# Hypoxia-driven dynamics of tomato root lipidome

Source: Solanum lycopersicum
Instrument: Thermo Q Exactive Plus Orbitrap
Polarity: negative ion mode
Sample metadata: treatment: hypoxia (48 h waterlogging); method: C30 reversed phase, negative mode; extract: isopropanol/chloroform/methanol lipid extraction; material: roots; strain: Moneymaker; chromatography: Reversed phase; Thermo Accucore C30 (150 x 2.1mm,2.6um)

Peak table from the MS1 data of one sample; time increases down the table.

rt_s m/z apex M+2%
932 754.5396 5.3e5 12
939 804.5764 4.7e6 13
942 113.9876 6.0e5 -
944 116.9195 6.6e5 -
945 100.9322 1.5e6 -
949 113.9875 5.4e5 -
952 830.5921 3.6e6 13
952 433.3688 2.7e6 4
958 113.9875 6.3e5 -
963 100.9322 2.9e6 -
963 116.9195 1.4e6 14
963 117.9273 8.4e5 8
963 156.9800 6.3e5 -
964 158.9745 1.2e7 3
964 115.9194 1.1e7 -
964 144.9223 7.6e6 1
964 116.9272 6.9e6 -
964 132.9222 3.9e6 -
964 212.9104 1.3e6 -
964 117.9350 9.2e5 -
964 145.9225 8.3e5 -
964 113.9249 5.7e5 -
964 258.9008 5.2e5 -
966 159.9746 1.4e6 -
966 116.9196 1.2e6 -
972 716.5241 1.8e6 13
974 742.5398 8.9e5 14
977 830.5921 3.6e6 14
983 113.9875 5.6e5 -
985 818.5921 2.4e6 12
994 258.9007 1.0e6 -
994 200.8582 5.1e5 -
1004 116.9197 1.5e6 -
1004 133.9223 5.4e5 -
1009 956.6749 8.8e5 20
1014 742.5395 4.0e6 12
1022 730.5395 8.8e5 11
1026 116.9195 1.4e6 -
1033 113.9876 6.6e5 -
1041 115.9194 1.6e7 -
1041 144.9223 1.1e7 -
1041 116.9272 9.9e6 -
1041 132.9222 5.5e6 -
1041 100.9322 4.2e6 -
1041 212.9104 2.0e6 -
1041 116.9196 1.8e6 -
1041 145.9225 1.3e6 -
1041 117.9350 1.3e6 -
1041 258.9008 1.0e6 -
1041 814.5609 9.3e5 15
1041 118.9229 7.1e5 -
1041 133.9224 6.5e5 -
1041 101.9323 5.7e5 -
1041 114.9327 4.9e5 -
1042 158.9745 1.5e7 3
1042 159.9746 1.7e6 -
1042 113.9249 7.3e5 -
1042 134.8935 5.7e5 -
1054 117.9350 1.2e6 -
1054 113.9249 6.9e5 -
1054 200.8583 5.5e5 -
1063 116.9197 1.5e6 -
1068 768.5553 8.2e5 13
1073 226.9781 5.1e5 -
1078 832.6079 1.2e6 12
1086 116.9196 1.6e6 -
1091 937.5340 1.4e6 39
1092 134.8934 1.4e6 -
1092 258.9008 1.3e6 -
1092 117.9350 1.1e6 -
1092 200.8583 6.8e5 -
1096 860.6472 7.4e5 16
1099 840.5764 5.4e5 -
1100 932.6757 1.3e6 19
1109 116.9272 9.2e6 -
1109 100.9322 3.6e6 -
1109 116.9196 1.6e6 -
1117 116.9196 1.3e6 -
1118 858.6234 7.1e5 16
1131 116.9272 1.0e7 -
1131 100.9322 3.8e6 -
1131 212.9104 2.0e6 -
1131 117.9350 1.3e6 -
1131 117.9273 1.2e6 -
1131 142.9279 5.7e5 -
1131 189.9204 5.3e5 -
1133 116.9196 1.7e6 -
1133 113.9249 7.0e5 -
1134 651.5363 1.3e6 12
1139 113.9876 6.3e5 -
1141 134.8934 6.8e5 -
1146 842.6366 5.4e5 15
1154 770.5709 2.9e6 13
1162 113.9876 6.7e5 -
1171 113.9876 6.4e5 -
1175 766.5818 5.8e5 13
1181 842.5919 1.6e6 15
1186 116.9196 1.3e6 -
1189 116.9196 1.2e6 -
1196 116.9196 1.8e6 -
1196 258.9008 9.3e5 -
1196 156.9800 8.4e5 -
1208 796.5866 1.5e6 14
1208 134.8934 6.3e5 -
1213 112.9842 3.1e7 -
1221 116.9196 1.6e6 -
1221 117.9350 1.2e6 -
1224 784.5867 1.1e6 14
1229 682.5995 1.9e6 11
1229 750.5870 1.3e6 10
1229 796.5770 7.4e5 19
1229 113.9876 6.2e5 -
1233 888.6787 1.0e6 16
1249 856.6074 7.7e5 20
1257 886.6545 1.4e6 18
1260 113.9875 6.9e5 -
1271 116.9195 1.4e6 -
1271 226.9781 5.7e5 -
1273 222.8778 5.4e5 -
1274 113.9875 6.6e5 -
1277 810.6018 7.3e5 16
1279 116.9271 1.0e7 -
1279 100.9322 4.1e6 -
1279 116.9195 1.9e6 -
1279 117.9350 1.2e6 -
1279 113.9249 7.6e5 -
1279 258.9007 7.0e5 -
1279 134.8934 6.5e5 -
1287 870.6677 9.2e5 15
1289 557.4938 6.0e5 9
1294 798.6019 5.0e6 14
1301 145.9225 7.6e5 -
1301 696.6150 7.4e5 11
1304 112.9842 3.1e7 -
1304 226.9781 5.6e5 -
1306 116.9195 1.2e6 -
1308 116.9271 6.8e6 -
1308 117.9350 9.5e5 -
1314 870.6231 1.1e6 16
1316 116.9195 1.3e6 -
1317 726.6257 7.1e5 14
1317 794.6130 5.1e5 13
1324 900.6701 5.6e5 14
1337 116.9195 1.0e6 -
1340 112.9842 3.0e7 -
1345 824.6176 1.4e6 16
1360 812.6176 2.9e6 15
1367 116.9195 1.1e6 -
1370 778.6179 1.2e6 12
1370 116.9198 8.8e5 -
1370 824.6078 6.5e5 21
1372 710.6305 3.0e6 11
1380 100.9321 2.2e6 -
1381 226.9780 6.6e5 -
1389 914.6856 1.2e6 18
1398 116.9195 9.5e5 -
1403 116.9197 1.0e6 -
1405 117.9350 7.9e5 -
1406 116.9271 6.5e6 -
1406 100.9321 2.3e6 -
1406 369.2184 1.9e6 6
1406 116.9195 1.1e6 -
1408 339.2329 1.8e6 -
1415 857.6511 1.9e6 18
1421 831.6357 8.6e5 16
1423 826.6330 5.9e6 15
1427 712.6462 5.5e5 11
1427 293.1760 5.4e5 4
1427 145.0494 4.9e5 -
1430 369.2183 2.2e6 -
1430 339.2329 2.0e6 -
1430 383.2592 5.0e5 4
1434 117.9273 6.1e5 -
1435 724.6463 7.4e5 9
1438 117.9350 7.0e5 -
1440 116.9195 9.9e5 17
1440 370.2218 5.1e5 -
1440 156.9800 5.0e5 -
1442 112.9842 3.3e7 -
1442 158.9744 9.5e6 -
1442 115.9193 8.3e6 3
1442 116.9271 5.4e6 -
1442 144.9223 5.0e6 1
1442 132.9222 2.7e6 -
1442 100.9321 2.2e6 -
1442 212.9103 1.5e6 -
1442 159.9746 1.0e6 -
1442 226.9780 9.8e5 -
1442 145.9224 5.8e5 -
1453 871.6670 7.8e5 17
1456 857.6513 1.8e6 17
1456 845.6513 6.9e5 16
1459 100.9321 8.4e5 -
1465 116.9271 3.9e6 -
1467 144.9223 3.0e6 11
1467 132.9222 1.8e6 -
1473 840.6486 1.9e6 16
1474 383.2593 5.2e5 5
1479 158.9744 6.7e6 3
1479 115.9193 5.3e6 3
1479 369.2183 2.3e6 6
1479 339.2329 2.1e6 4
1479 100.9322 1.4e6 -
1479 159.9746 7.7e5 -
1479 212.9103 7.2e5 -
1479 116.9195 5.9e5 -
1481 149.9358 8.8e5 -
1485 859.6667 2.4e6 18
1485 871.6669 6.1e5 20
1493 116.9271 3.8e6 -
1493 116.9195 6.0e5 -
1494 159.9746 7.0e5 -
1496 113.9875 7.7e5 -
1499 212.9103 1.1e6 -
1499 226.9781 1.0e6 -
1499 248.9603 9.1e5 -
1499 116.9195 6.3e5 -
1499 117.9350 5.1e5 -
1501 158.9744 6.3e6 3
1501 115.9193 5.6e6 -
1501 116.9271 4.3e6 -
1501 144.9223 3.6e6 -
1501 132.9222 2.0e6 -
1501 100.9322 1.4e6 -
1512 873.6826 9.5e5 18
1512 885.6826 6.1e5 19
1512 854.6645 1.7e6 16
1514 132.9222 1.0e6 -
1520 248.9603 1.6e6 -
1522 100.9322 1.1e6 -
1528 100.9322 1.2e6 -
1530 132.9222 1.7e6 -
1530 116.9195 5.6e5 -
1531 116.9271 3.8e6 -
1531 226.9781 1.1e6 -
1531 212.9103 1.1e6 -
1535 112.9842 3.2e7 -
1541 134.8934 5.7e5 -
1544 100.9322 1.0e6 -
1554 248.9603 3.4e6 -
1554 551.1987 5.3e5 -
1557 887.6984 5.5e5 -
1559 641.5880 1.8e6 12
1562 132.9222 1.4e6 -
1569 116.9272 3.3e6 -
1582 132.9222 1.3e6 -
1590 248.9602 8.5e6 1
1590 551.1987 1.2e6 4
1590 180.9722 6.5e5 -
1591 222.8778 6.9e5 -
1600 132.9222 1.3e6 -
1614 100.9322 8.2e5 -
1616 132.9222 1.1e6 -
1622 248.9602 9.4e6 1
1624 551.1987 1.1e6 -
1624 180.9722 6.3e5 -
1627 941.7451 9.2e5 21
1640 941.7449 6.5e5 20
1645 132.9222 1.0e6 -
1645 100.9322 7.0e5 -
1648 955.7608 6.3e5 26
1655 943.7609 6.4e5 21
1660 955.7607 6.5e5 -
1668 969.7764 1.1e6 21
1679 969.7764 7.0e5 -
1681 100.9321 5.9e5 -
1683 132.9222 9.1e5 -
1691 971.7921 1.1e6 23
1694 113.9875 6.9e5 -
1702 112.9842 3.0e7 -
1715 132.9222 9.4e5 -
1717 248.9602 1.3e7 1
1717 100.9322 6.6e5 -
1717 195.0243 5.0e5 -
1718 154.9726 5.4e5 -
1730 271.0161 9.3e5 -
1731 132.9222 8.9e5 -
1749 197.9625 1.7e6 -
1767 212.8491 6.2e5 -
1767 290.8657 5.5e5 -
1800 113.9875 6.7e5 -
1821 369.2184 1.0e7 -
1833 197.8073 5.7e6 47
1833 195.8102 4.5e6 -
1833 370.2219 2.6e6 -
1833 415.2240 9.6e5 -
1833 201.8014 5.9e5 -
1835 132.9222 6.8e5 -
1837 113.9875 7.4e5 -
1848 181.8367 5.3e5 -
1854 273.8273 5.7e5 -
1856 179.8396 5.4e5 -
1864 226.9781 3.4e6 -
1872 299.9191 5.9e5 -
1872 275.8242 5.4e5 -
1874 132.9222 8.2e5 -
1922 132.9222 9.5e5 -
1922 383.2593 9.5e5 -
1932 113.9875 7.8e5 -
1947 113.9876 7.6e5 -
1952 112.9842 3.5e7 -
1974 113.9876 8.1e5 -
1992 100.9322 8.1e5 -
1994 339.2330 4.3e6 -
1999 340.2364 1.1e6 -
1999 132.9222 1.0e6 -
2000 112.9842 3.7e7 -
2046 112.9842 3.9e7 -
2060 132.9222 9.6e5 -
2065 132.9222 8.7e5 -
2067 384.9354 5.2e5 -
2093 132.9222 9.0e5 -
2109 112.9842 4.2e7 -
2114 132.9222 8.9e5 -
2133 132.9222 8.1e5 -
2151 132.9222 7.7e5 -
2175 132.9222 7.7e5 -
2175 100.9322 6.1e5 -
2203 552.2022 5.1e5 -
2226 100.9321 5.4e5 -
2227 112.9842 4.4e7 -
2227 437.2058 9.9e5 -
2232 132.9222 6.9e5 -
2239 100.9321 4.9e5 -
2286 132.9225 6.6e5 -
2300 551.1987 1.8e6 -
2300 231.9313 1.5e6 -
2302 112.9842 4.5e7 1
2302 235.9258 6.5e5 -
2304 180.9721 2.1e6 -
2304 236.9299 8.5e5 -
2304 316.9478 7.1e5 -
2304 233.9303 6.6e5 -
2304 234.9291 6.3e5 -
2304 230.9313 5.2e5 -
2305 128.9583 1.1e6 -
2307 100.9245 7.5e5 -
2308 114.9327 1.4e6 -
2308 228.9054 5.6e5 -
2310 117.9349 2.4e6 -
2310 222.8777 1.7e6 -
2310 113.9249 1.5e6 -
2310 160.9173 1.4e6 -
2310 133.9223 1.3e6 -
2310 220.8770 1.1e6 -
2310 219.8781 1.1e6 -
2310 274.8958 1.1e6 -
2310 216.8791 1.0e6 -
2310 336.8556 9.3e5 46
2310 118.9255 7.8e5 -
2310 190.8876 6.9e5 -
2310 221.8783 6.7e5 -
2310 333.8559 6.5e5 -
2310 224.8798 6.4e5 -
2310 218.8774 6.4e5 -
2310 334.8546 6.3e5 -
2310 242.9056 5.0e5 -
2312 144.9222 2.2e7 -
2312 100.9321 7.5e6 -
2312 258.9007 5.5e6 -
2312 200.8582 3.2e6 -
2312 259.9006 1.2e6 3
2312 117.9177 8.6e5 -
2312 156.9800 7.6e5 -
2312 201.8583 7.2e5 -
2312 256.9062 5.8e5 -
2313 146.9220 8.9e5 -
2313 130.9277 5.8e5 -
2316 116.9197 3.2e6 -
2326 117.9177 7.6e5 -
2326 146.9221 7.0e5 -
2331 133.9223 9.9e5 -
2332 114.9329 7.0e5 -
2337 146.9220 6.0e5 -
2337 156.9799 5.2e5 -
2347 100.9321 5.2e6 -
2350 114.9327 7.0e5 -
2351 146.9219 5.4e5 -
2377 144.9222 1.6e7 -
2379 146.9219 5.4e5 -
2386 100.9321 4.8e6 -
2399 144.9222 1.6e7 -
2401 187.0967 1.4e6 -
2401 173.0809 7.9e5 -
2401 131.0337 6.0e5 -
2401 159.0652 5.6e5 -
2401 293.1759 5.5e5 -
2402 133.9223 8.2e5 -
2410 133.9223 8.5e5 -
2413 146.9221 5.2e5 -
2415 117.9177 6.1e5 -
2422 100.9321 4.2e6 -
2423 133.9223 7.5e5 -
2433 133.9223 7.5e5 -
2438 144.9222 1.6e7 -
2443 100.9321 4.6e6 -
2443 117.9177 5.8e5 -
2453 133.9223 7.6e5 -
2455 100.9321 4.6e6 -
